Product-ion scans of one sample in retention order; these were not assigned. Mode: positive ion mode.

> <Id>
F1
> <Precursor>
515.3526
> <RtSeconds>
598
> 515.3580|1000
> 513.4065|119
> 512.5092|202
> 478.1268|78
> 469.3584|73
> 287.1792|91
> 283.2267|119
> 185.0755|60
> 145.1011|75
> 131.0381|70

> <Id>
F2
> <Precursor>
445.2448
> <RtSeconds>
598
> 445.2397|1000
> 443.3334|143
> 443.2879|91
> 399.2448|208
> 385.3565|66
> 342.1872|60
> 296.1960|42
> 231.1360|60
> 217.1190|44
> 184.0625|42

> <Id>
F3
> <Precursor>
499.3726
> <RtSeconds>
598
> 499.3730|1000
> 496.5711|75
> 483.4069|64
> 475.3971|98
> 457.3412|112
> 289.1648|110
> 204.1225|64
> 175.1498|123
> 133.0235|231
> 99.1072|103

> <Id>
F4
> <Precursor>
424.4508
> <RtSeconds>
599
> 424.4537|1000
> 395.0551|52
> 197.9023|42
> 149.0297|45
> 146.0119|39
> 135.1173|55
> 117.0914|42
> 113.0254|65
> 108.0426|39
> 95.0839|42

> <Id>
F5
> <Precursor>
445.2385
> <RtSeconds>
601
> 445.2391|1000
> 443.3328|237
> 443.2968|123
> 443.0482|62
> 427.2137|54
> 400.2406|67
> 399.2433|131
> 364.9647|58
> 277.2166|73
> 161.1357|60

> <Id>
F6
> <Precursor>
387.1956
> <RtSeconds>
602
> 387.1972|1000
> 385.2956|303
> 385.2457|163
> 371.2342|70
> 352.1955|117
> 341.1957|245
> 283.1387|64
> 243.8379|90
> 209.1140|67
> 191.0854|70

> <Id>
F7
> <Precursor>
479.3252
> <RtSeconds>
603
> 479.3224|1000
> 476.3116|148
> 436.3206|128
> 435.3568|200
> 431.4941|115
> 311.2980|108
> 311.1319|315
> 271.1155|118
> 142.9514|102
> 98.9844|931

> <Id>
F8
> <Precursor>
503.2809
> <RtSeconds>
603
> 503.2833|1000
> 501.4821|67
> 501.3466|71
> 500.5002|65
> 459.2890|56
> 426.3659|54
> 399.2487|65
> 376.0768|69
> 233.1710|47
> 161.1376|65

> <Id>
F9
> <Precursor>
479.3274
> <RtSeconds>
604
> 479.3242|1000
> 477.0280|69
> 436.3602|75
> 435.3545|218
> 435.2609|71
> 267.1724|139
> 183.0551|73
> 173.1336|65
> 124.9371|99
> 98.9846|706

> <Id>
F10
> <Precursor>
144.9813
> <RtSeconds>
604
> 144.9778|348
> 131.9597|340
> 121.9661|1000

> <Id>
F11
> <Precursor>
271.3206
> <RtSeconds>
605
> 271.3187|1000
> 230.2069|207
> 212.1137|155
> 125.0949|138
> 104.9951|233

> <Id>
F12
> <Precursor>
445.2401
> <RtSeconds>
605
> 445.2385|1000
> 443.3293|282
> 443.2929|186
> 400.2358|54
> 399.2159|85
> 357.1274|59
> 273.1696|45
> 233.1928|52
> 149.1299|68
> 103.0412|54

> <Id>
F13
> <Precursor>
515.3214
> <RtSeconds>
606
> 513.1689|1000
> 512.2696|428
> 428.3675|536
> 392.1591|464
> 283.1275|464
> 282.2527|553
> 217.1652|518
> 190.9027|428
> 130.0857|428
> 125.1310|500

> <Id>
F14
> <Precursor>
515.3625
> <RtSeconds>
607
> 515.3557|1000
> 513.7669|45
> 489.8043|38
> 470.2615|45
> 469.3410|41
> 469.2955|57
> 435.3705|70
> 310.2285|41
> 147.0391|45
> 87.0435|44

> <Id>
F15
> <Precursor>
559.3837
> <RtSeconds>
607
> 559.3818|1000
> 557.3731|71
> 556.4399|62
> 545.5602|67
> 515.3284|102
> 447.4084|52
> 311.2986|85
> 241.1062|57
> 124.0888|86
> 87.0401|86

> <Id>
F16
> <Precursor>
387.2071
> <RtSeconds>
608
> 385.2556|1000
> 369.2342|175
> 341.1978|553
> 308.2304|228
> 121.0998|175
> 99.1006|158

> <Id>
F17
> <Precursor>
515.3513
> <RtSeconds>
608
> 515.3493|1000
> 513.5150|79
> 513.3943|190
> 469.3256|107
> 369.1653|51
> 359.1885|94
> 236.2628|56
> 177.1633|53
> 158.0995|69
> 133.0213|56

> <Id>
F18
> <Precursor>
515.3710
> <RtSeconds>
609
> 513.3892|1000
> 512.3824|316
> 511.7907|395
> 462.7905|395
> 324.9884|276
> 291.8019|316
> 283.2578|513
> 228.2286|289
> 147.0404|553
> 131.0856|421

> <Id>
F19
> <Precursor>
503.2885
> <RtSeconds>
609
> 503.2895|1000
> 501.3623|120
> 483.4098|85
> 458.2747|66
> 457.2838|92
> 430.3844|73
> 377.2166|87
> 311.2891|71
> 175.1195|104
> 95.0839|73

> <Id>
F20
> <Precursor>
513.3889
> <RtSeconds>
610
> 513.3857|1000
> 510.4140|135
> 473.3499|122
> 470.3156|135
> 458.3512|126
> 449.0423|148
> 333.2794|122
> 312.3038|143
> 205.1084|130
> 147.0389|530

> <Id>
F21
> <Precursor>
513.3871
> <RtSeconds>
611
> 513.3850|1000
> 511.3462|105
> 510.3116|99
> 465.3627|93
> 434.7549|136
> 425.3807|105
> 411.3247|120
> 256.2499|105
> 147.0394|374
> 99.1073|96

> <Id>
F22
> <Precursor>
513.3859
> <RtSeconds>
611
> 511.3963|581
> 511.3581|460
> 511.2585|446
> 510.3940|1000
> 311.1613|365
> 176.9624|743
> 147.0379|608
> 133.0205|365
> 89.0595|365
> 85.0954|405

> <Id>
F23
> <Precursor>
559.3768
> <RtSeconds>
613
> 559.3815|1000
> 556.3818|86
> 556.3189|91
> 516.3080|134
> 515.3249|260
> 420.3255|88
> 360.2481|111
> 147.0921|76
> 90.9739|88
> 87.0475|88

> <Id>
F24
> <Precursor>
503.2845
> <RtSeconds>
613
> 503.2826|1000
> 501.4846|49
> 501.3448|136
> 457.2785|108
> 436.9707|40
> 377.1220|39
> 223.1723|44
> 220.0905|41
> 195.0107|35
> 181.0978|36

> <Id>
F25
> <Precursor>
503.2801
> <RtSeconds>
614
> 503.2866|1000
> 501.3343|102
> 500.4482|39
> 500.4066|63
> 499.4287|37
> 458.2869|50
> 457.2868|50
> 438.0385|44
> 415.2181|37
> 399.2446|71

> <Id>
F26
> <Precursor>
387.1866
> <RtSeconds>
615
> 385.4238|261
> 385.2552|1000
> 342.3376|185
> 342.1987|227
> 341.1947|261
> 327.0192|277
> 318.9442|143
> 317.1430|160
> 265.9438|311
> 203.1783|176

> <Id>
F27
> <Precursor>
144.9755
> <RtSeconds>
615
> 131.9621|244
> 123.9649|38
> 122.9683|34
> 121.9658|1000

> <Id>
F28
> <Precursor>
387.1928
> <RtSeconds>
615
> 387.1968|1000
> 385.2586|166
> 385.2162|56
> 385.1595|44
> 341.1934|234
> 271.8947|31
> 256.1650|35
> 153.1258|54

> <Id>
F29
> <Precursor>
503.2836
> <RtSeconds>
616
> 503.2812|1000
> 501.4422|34
> 501.3426|90
> 500.3207|40
> 483.3767|27
> 466.3525|33
> 457.2706|110
> 455.7777|40
> 245.1791|26
> 87.0434|30

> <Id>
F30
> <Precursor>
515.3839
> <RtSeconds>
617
> 513.5074|191
> 513.3912|847
> 512.5316|236
> 469.3125|336
> 457.3431|183
> 425.3394|305
> 265.2849|244
> 192.9979|282
> 134.0888|244
> 133.0233|1000

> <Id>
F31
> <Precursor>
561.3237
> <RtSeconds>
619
> 561.3261|1000
> 559.5181|133
> 559.3801|850
> 310.3140|83
> 263.2360|65
> 246.2296|57
> 125.1278|52
> 124.0863|50
> 111.0804|53
> 81.0316|91

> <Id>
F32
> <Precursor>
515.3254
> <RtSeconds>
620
> 513.5095|411
> 513.3850|893
> 513.3173|572
> 512.3709|429
> 472.9755|536
> 469.3525|679
> 427.3386|554
> 311.1645|643
> 286.9883|500
> 133.0224|1000

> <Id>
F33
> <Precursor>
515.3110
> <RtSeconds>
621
> 513.4003|1000
> 501.5678|372
> 477.2820|309
> 469.3352|277
> 453.7762|330
> 342.1852|340
> 165.0865|277
> 149.1362|298
> 140.1273|298
> 125.0591|362

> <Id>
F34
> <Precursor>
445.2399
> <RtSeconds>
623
> 445.2386|1000
> 443.3285|65
> 443.2976|121
> 399.2407|44
> 399.2222|38
> 385.1695|47
> 341.2280|40
> 307.2857|36
> 175.1375|57
> 90.9735|38

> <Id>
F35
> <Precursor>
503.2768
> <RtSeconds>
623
> 503.2803|1000
> 501.3729|100
> 501.3313|54
> 501.2282|58
> 500.2497|42
> 457.2858|86
> 457.2295|32
> 148.8955|46

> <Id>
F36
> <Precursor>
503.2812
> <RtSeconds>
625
> 503.2839|1000
> 501.3567|39
> 501.2866|41
> 499.3437|45
> 458.2898|61
> 457.2723|72
> 452.0919|59
> 415.2249|39
> 399.1863|100
> 98.9788|57

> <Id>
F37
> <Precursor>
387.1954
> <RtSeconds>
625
> 385.2939|615
> 385.2518|1000
> 385.1625|250
> 385.0016|173
> 383.6529|154
> 342.2059|173
> 341.1884|442
> 253.1382|308

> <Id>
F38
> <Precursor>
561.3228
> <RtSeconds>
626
> 561.3240|1000
> 559.5175|493
> 559.3861|928
> 558.5833|60
> 516.3239|76
> 515.3220|107
> 471.1820|78
> 443.2824|64
> 151.1116|76
> 109.1039|58

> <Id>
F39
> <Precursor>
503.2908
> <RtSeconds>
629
> 501.4552|371
> 501.3654|386
> 458.2729|400
> 457.2786|1000
> 445.3567|400
> 399.2375|514
> 357.1806|371
> 335.1866|386
> 294.1888|414
> 255.2352|314

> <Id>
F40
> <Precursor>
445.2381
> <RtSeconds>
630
> 445.2425|1000
> 443.4816|67
> 443.3329|148
> 443.3079|94
> 421.9987|48
> 401.2310|50
> 399.2278|92
> 214.1665|52
> 167.0709|63
> 132.9848|33

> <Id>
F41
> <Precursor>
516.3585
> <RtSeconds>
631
> 516.3580|1000
> 514.4182|178
> 513.3800|193
> 479.3196|223
> 470.3155|107
> 469.2999|178
> 432.9544|107
> 245.1973|208
> 217.1017|117
> 135.0856|117

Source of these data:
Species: Homo sapiens
MS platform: maXis
Study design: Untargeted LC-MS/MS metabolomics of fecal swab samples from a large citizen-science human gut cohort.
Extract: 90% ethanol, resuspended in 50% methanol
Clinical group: healthy
Material: feces
Project: AmericanGut3K dataset
